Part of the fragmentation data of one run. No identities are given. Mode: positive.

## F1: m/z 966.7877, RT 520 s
575.5022,0.10; 605.4725,0.05; 629.4767,0.13; 843.6266,0.04; 865.6848,0.38; 902.7278,0.61; 915.7065,1.00; 966.8002,0.14

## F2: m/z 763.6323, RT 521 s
59.0620,0.05; 184.0732,0.07; 703.5646,1.00; 732.6149,0.10; 761.5977,0.33

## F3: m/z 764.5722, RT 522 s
184.0736,0.04; 579.5344,0.17; 703.5615,1.00; 732.6122,0.12; 761.5958,0.26; 764.5826,0.42

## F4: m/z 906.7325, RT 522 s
184.0723,0.17; 277.2161,0.05; 491.3694,0.13; 577.5190,0.26; 579.5336,0.04; 589.4844,0.30; 615.4982,0.43; 703.5646,0.13; 747.6136,0.26; 761.5950,0.05; 763.6158,0.10; 764.5862,0.10; 853.7313,0.06; 871.7419,0.45; 880.7194,1.00

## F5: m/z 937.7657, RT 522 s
491.3739,0.05; 577.5175,0.12; 589.4833,0.13; 615.4954,0.21; 747.6176,0.14; 871.7406,0.20; 880.7197,0.12; 902.7277,0.22; 906.7627,1.00

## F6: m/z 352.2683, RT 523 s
59.0505,0.07; 59.0629,0.04; 74.0975,1.00; 87.0476,0.07; 101.0599,0.05; 115.0754,0.05; 309.2214,0.07; 335.1836,0.05; 335.2082,0.09; 352.2697,0.06

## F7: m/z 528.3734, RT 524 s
352.2441,0.10; 352.3587,0.06; 369.3514,1.00; 451.3532,0.05; 467.3144,0.11; 468.2854,0.06; 468.3143,0.07; 468.3441,0.07; 468.4019,0.05; 484.3065,0.04; 484.3416,0.17; 511.3511,0.07; 528.3738,0.16

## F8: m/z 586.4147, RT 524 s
147.1173,0.04; 215.1780,0.04; 352.2344,0.04; 352.3580,0.09; 369.3535,1.00; 467.3179,0.05; 468.2991,0.04; 468.3194,0.09; 468.3808,0.11; 484.3409,0.16; 511.3544,0.09; 528.3747,0.30; 528.4155,0.07; 586.4069,0.11

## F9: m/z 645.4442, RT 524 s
175.1360,0.05; 233.1780,0.04; 247.2394,0.05; 259.2315,0.05; 262.2401,0.05; 263.2500,0.07; 283.1875,0.04; 287.2673,0.05; 352.3579,0.07; 369.3503,1.00; 467.3239,0.08; 468.3079,0.06; 468.3356,0.05; 468.4007,0.04; 484.3421,0.22; 511.3488,0.10; 528.3756,0.39; 551.5025,0.04; 586.4092,0.13; 586.4393,0.08; 586.4693,0.09; 586.5400,0.06; 645.4448,0.93

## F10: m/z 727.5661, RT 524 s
369.3514,1.00; 370.3524,0.14; 371.3564,0.11; 645.4364,0.20; 645.5635,0.11; 645.6217,0.04; 645.6528,0.06; 663.5748,0.06; 698.6143,0.39; 727.5646,0.49

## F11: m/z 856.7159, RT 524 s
184.0724,0.18; 359.2141,0.05; 369.3499,0.44; 370.3537,0.07; 371.3592,0.04; 645.4411,0.09; 645.6306,0.06; 663.5709,0.05; 698.6094,0.23; 727.5604,0.62; 856.7156,1.00

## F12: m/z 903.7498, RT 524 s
184.0718,0.18; 369.3526,0.18; 645.4424,0.06; 698.6114,0.14; 727.5662,0.30; 856.7187,1.00

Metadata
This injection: method: QTOF positive mode; run type: pooled QC
Study: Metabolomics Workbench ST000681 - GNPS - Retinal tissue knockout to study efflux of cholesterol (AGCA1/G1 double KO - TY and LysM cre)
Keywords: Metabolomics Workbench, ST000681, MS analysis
